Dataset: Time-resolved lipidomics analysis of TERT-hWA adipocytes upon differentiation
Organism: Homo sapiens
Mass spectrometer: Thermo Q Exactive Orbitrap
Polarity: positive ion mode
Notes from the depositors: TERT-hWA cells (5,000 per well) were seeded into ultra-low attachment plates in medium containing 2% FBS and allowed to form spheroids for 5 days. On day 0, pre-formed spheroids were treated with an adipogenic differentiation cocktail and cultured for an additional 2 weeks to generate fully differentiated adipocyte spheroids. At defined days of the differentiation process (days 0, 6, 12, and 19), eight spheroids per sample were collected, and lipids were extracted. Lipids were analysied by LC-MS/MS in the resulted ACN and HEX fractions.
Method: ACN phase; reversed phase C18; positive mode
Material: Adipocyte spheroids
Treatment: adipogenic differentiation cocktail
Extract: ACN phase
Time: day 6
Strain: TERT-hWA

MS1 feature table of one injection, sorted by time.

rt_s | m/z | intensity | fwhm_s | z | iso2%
826 | 402.825 | 4.2e4 | 67 | - | -
826 | 845.800 | 4.0e4 | 86 | - | -
826 | 332.999 | 3.9e4 | 46 | - | -
826 | 502.520 | 3.5e4 | 13 | - | -
829 | 672.526 | 4.1e4 | 35 | - | -
832 | 727.288 | 1.4e5 | 13 | 1 | -
832 | 544.892 | 3.3e4 | 16 | - | -
834 | 373.139 | 4.4e4 | 118 | - | -
834 | 397.184 | 4.3e4 | 27 | - | -
837 | 536.803 | 4.6e4 | 118 | - | -
837 | 342.301 | 3.9e4 | 21 | - | -
837 | 400.828 | 3.9e4 | 27 | - | -
837 | 316.248 | 3.3e4 | 24 | - | -
840 | 278.132 | 4.0e4 | 131 | - | -
840 | 353.157 | 3.6e4 | 43 | - | -
842 | 582.863 | 3.9e4 | 51 | - | -
842 | 326.254 | 3.7e4 | 13 | - | -
845 | 283.176 | 4.4e4 | 56 | - | -
845 | 563.822 | 3.7e4 | 30 | - | -
845 | 415.186 | 3.7e4 | 27 | - | -
848 | 797.627 | 8.7e4 | 27 | 1 | -
848 | 792.672 | 6.2e4 | 27 | - | -
848 | 431.238 | 4.8e4 | 198 | - | -
850 | 835.667 | 4.5e4 | 35 | - | -
853 | 276.181 | 4.4e4 | 48 | - | -
853 | 384.348 | 3.6e4 | 19 | - | -
853 | 368.292 | 3.2e4 | 14 | - | -
856 | 297.131 | 5.1e4 | 140 | - | -
856 | 470.812 | 3.8e4 | 91 | - | -
856 | 625.850 | 3.7e4 | 24 | - | -
859 | 409.272 | 5.1e4 | 560 | - | -
859 | 1032.774 | 4.1e4 | 56 | - | -
861 | 488.956 | 3.9e4 | 16 | - | -
864 | 468.890 | 5.7e4 | 356 | - | -
864 | 495.834 | 4.0e4 | 22 | - | -
864 | 341.194 | 3.5e4 | 24 | - | -
867 | 702.413 | 5.1e4 | 16 | - | -
867 | 332.006 | 4.4e4 | 94 | - | -
870 | 311.221 | 3.4e4 | 24 | - | -
872 | 312.253 | 3.8e4 | 69 | - | -
872 | 765.579 | 3.8e4 | 53 | - | -
875 | 448.350 | 4.0e4 | 38 | - | -
875 | 330.264 | 4.0e4 | 35 | - | -
878 | 555.177 | 3.9e4 | 27 | - | -
888 | 788.672 | 8.5e4 | 45 | - | -
888 | 310.201 | 5.0e4 | 38 | - | -
888 | 402.358 | 4.8e4 | 297 | - | -
888 | 415.186 | 4.5e4 | 48 | - | -
893 | 427.847 | 3.3e4 | 29 | - | -
896 | 393.288 | 4.3e4 | 40 | - | -
896 | 406.330 | 3.6e4 | 59 | - | -
899 | 800.306 | 1.1e5 | 13 | 1 | -
899 | 309.284 | 4.9e4 | 164 | - | -
899 | 286.274 | 4.5e4 | 190 | - | -
899 | 480.158 | 4.1e4 | 83 | - | -
899 | 342.300 | 3.6e4 | 74 | - | -
901 | 400.828 | 4.7e4 | 59 | - | -
901 | 630.805 | 3.4e4 | 24 | - | -
904 | 645.543 | 8.4e4 | 32 | - | -
904 | 694.719 | 8.2e4 | 16 | - | -
904 | 631.554 | 5.7e4 | 13 | - | -
904 | 640.588 | 5.4e4 | 27 | - | -
904 | 326.254 | 4.6e4 | 173 | - | -
904 | 399.250 | 4.6e4 | 243 | - | -
904 | 302.233 | 3.8e4 | 53 | - | -
904 | 582.864 | 3.7e4 | 21 | - | -
907 | 326.269 | 4.3e4 | 94 | - | -
907 | 328.248 | 3.9e4 | 16 | - | -
909 | 886.769 | 5.6e4 | 375 | - | -
912 | 277.178 | 4.3e4 | 66 | - | -
912 | 429.319 | 4.2e4 | 53 | - | -
915 | 619.528 | 8.6e4 | 13 | - | -
915 | 327.382 | 4.2e4 | 96 | - | -
915 | 402.825 | 4.1e4 | 37 | - | -
915 | 346.032 | 4.0e4 | 74 | - | -
917 | 400.233 | 4.9e4 | 262 | - | -
917 | 322.295 | 4.1e4 | 13 | - | -
917 | 341.194 | 3.8e4 | 35 | - | -
917 | 310.201 | 3.7e4 | 51 | - | -
920 | 845.800 | 3.9e4 | 24 | - | -
920 | 672.526 | 3.8e4 | 66 | - | -
923 | 626.212 | 4.4e4 | 27 | - | -
923 | 311.221 | 3.5e4 | 35 | - | -
923 | 298.246 | 3.4e4 | 13 | - | -
925 | 351.178 | 3.4e4 | 19 | - | -
928 | 640.834 | 4.5e4 | 37 | - | -
928 | 801.686 | 4.4e4 | 27 | - | -
928 | 330.264 | 4.1e4 | 53 | - | -
936 | 628.194 | 4.2e4 | 32 | - | -
936 | 538.800 | 3.6e4 | 16 | - | -
936 | 271.227 | 3.4e4 | 32 | - | -
939 | 284.186 | 4.3e4 | 35 | - | -
939 | 353.157 | 3.8e4 | 45 | - | -
941 | 604.791 | 3.9e4 | 21 | - | -
947 | 431.238 | 4.6e4 | 80 | - | -
947 | 311.221 | 3.8e4 | 24 | - | -
949 | 359.254 | 4.8e4 | 27 | - | -
949 | 327.382 | 3.8e4 | 32 | - | -
949 | 898.796 | 3.6e4 | 19 | - | -
949 | 301.163 | 3.4e4 | 16 | - | -
952 | 429.319 | 4.7e4 | 35 | - | -
952 | 536.879 | 4.2e4 | 64 | - | -
955 | 273.139 | 4.7e4 | 163 | - | -
955 | 283.175 | 4.2e4 | 51 | - | -
955 | 272.942 | 3.8e4 | 88 | - | -
955 | 357.204 | 3.6e4 | 27 | - | -
957 | 328.248 | 4.6e4 | 43 | - | -
957 | 350.218 | 4.4e4 | 112 | - | -
960 | 344.035 | 4.7e4 | 136 | - | -
963 | 427.847 | 5.0e4 | 61 | - | -
965 | 462.147 | 6.1e4 | 174 | - | -
965 | 417.378 | 4.4e4 | 11 | - | -
965 | 954.756 | 4.2e4 | 77 | - | -
965 | 267.232 | 3.7e4 | 19 | - | -
968 | 328.321 | 4.3e4 | 59 | - | -
968 | 279.180 | 3.9e4 | 53 | - | -
971 | 538.164 | 4.6e4 | 56 | - | -
973 | 286.274 | 4.1e4 | 51 | - | -
979 | 300.114 | 4.0e4 | 72 | - | -
979 | 505.365 | 3.8e4 | 19 | - | -
981 | 693.837 | 4.9e4 | 16 | - | -
981 | 352.234 | 4.7e4 | 112 | - | -
981 | 305.252 | 4.4e4 | 59 | - | -
981 | 265.105 | 4.0e4 | 22 | - | -
981 | 489.877 | 4.0e4 | 45 | - | -
984 | 276.181 | 5.0e4 | 195 | - | -
984 | 346.032 | 3.9e4 | 48 | - | -
987 | 279.121 | 3.9e4 | 51 | - | -
987 | 432.919 | 3.7e4 | 30 | - | -
987 | 448.351 | 3.7e4 | 32 | - | -
989 | 257.100 | 4.8e4 | 249 | - | -
989 | 310.201 | 4.3e4 | 35 | - | -
989 | 393.288 | 4.2e4 | 27 | - | -
989 | 555.177 | 4.0e4 | 35 | - | -
989 | 544.892 | 3.8e4 | 32 | - | -
992 | 613.184 | 4.1e4 | 37 | - | -
992 | 322.296 | 4.1e4 | 32 | - | -
995 | 647.559 | 7.0e4 | 11 | - | -
997 | 635.880 | 5.4e4 | 174 | - | -
997 | 300.254 | 5.1e4 | 393 | - | -
997 | 563.822 | 3.5e4 | 13 | - | -
1000 | 271.227 | 4.1e4 | 29 | - | -
1003 | 626.212 | 5.2e4 | 211 | - | -
1005 | 381.341 | 4.5e4 | 160 | - | -
1005 | 441.210 | 3.5e4 | 16 | - | -
1008 | 329.230 | 5.6e4 | 568 | - | -
1008 | 845.800 | 4.5e4 | 72 | - | -
1011 | 427.847 | 4.5e4 | 48 | - | -
1011 | 328.321 | 3.9e4 | 37 | - | -
1013 | 309.284 | 5.1e4 | 93 | - | -
1013 | 606.788 | 4.1e4 | 53 | - | -
1013 | 344.186 | 4.0e4 | 43 | - | -
1013 | 283.973 | 3.5e4 | 27 | - | -
1013 | 319.284 | 3.5e4 | 24 | - | -
1016 | 922.312 | 1.1e5 | 11 | - | -
1016 | 921.313 | 1.1e5 | 11 | - | -
1016 | 920.312 | 1.0e5 | 11 | - | -
1016 | 803.544 | 4.7e4 | 160 | - | -
1016 | 311.221 | 4.3e4 | 67 | - | -
1019 | 306.243 | 5.7e4 | 591 | - | -
1019 | 536.803 | 4.6e4 | 85 | - | -
1019 | 279.121 | 4.0e4 | 40 | - | -
1021 | 268.155 | 6.2e4 | 734 | - | -
1021 | 737.575 | 5.4e4 | 13 | - | -
1021 | 307.304 | 3.6e4 | 21 | - | -
1024 | 1032.774 | 5.2e4 | 245 | - | -
1024 | 761.824 | 3.9e4 | 16 | - | -
1027 | 352.103 | 6.9e4 | 826 | - | -
1027 | 337.162 | 5.3e4 | 144 | - | -
1027 | 310.201 | 4.8e4 | 40 | - | -
1029 | 330.264 | 4.8e4 | 112 | - | -
1029 | 375.214 | 3.7e4 | 13 | - | -
1032 | 830.808 | 5.8e4 | 248 | - | -
1032 | 338.232 | 4.1e4 | 43 | - | -
1032 | 582.863 | 4.0e4 | 85 | - | -
1032 | 563.371 | 3.5e4 | 37 | - | -
1035 | 665.461 | 4.0e4 | 32 | - | -
1037 | 463.131 | 3.7e4 | 37 | - | -
1040 | 273.139 | 4.4e4 | 72 | - | -
1040 | 693.837 | 4.2e4 | 51 | - | -
1040 | 625.850 | 4.1e4 | 13 | - | -
1040 | 601.472 | 3.9e4 | 29 | - | -
1040 | 432.919 | 3.8e4 | 53 | - | -
1043 | 350.218 | 4.0e4 | 29 | - | -
1045 | 431.238 | 4.7e4 | 64 | - | -
1045 | 351.178 | 4.6e4 | 59 | - | -
1045 | 761.824 | 3.9e4 | 40 | - | -
1045 | 439.872 | 3.7e4 | 27 | - | -
1048 | 393.288 | 4.8e4 | 107 | - | -
1051 | 406.330 | 3.6e4 | 53 | - | -
1056 | 368.292 | 4.2e4 | 13 | - | -
1059 | 264.929 | 8.4e4 | 965 | - | -
1059 | 344.035 | 4.8e4 | 176 | - | -
1059 | 604.790 | 4.2e4 | 72 | - | -
1061 | 538.800 | 5.1e4 | 64 | - | -
1061 | 298.246 | 4.4e4 | 94 | - | -
1061 | 604.867 | 4.2e4 | 19 | - | -
1061 | 368.425 | 4.2e4 | 61 | - | -
1067 | 327.382 | 4.8e4 | 125 | - | -
1067 | 855.829 | 4.2e4 | 24 | - | -
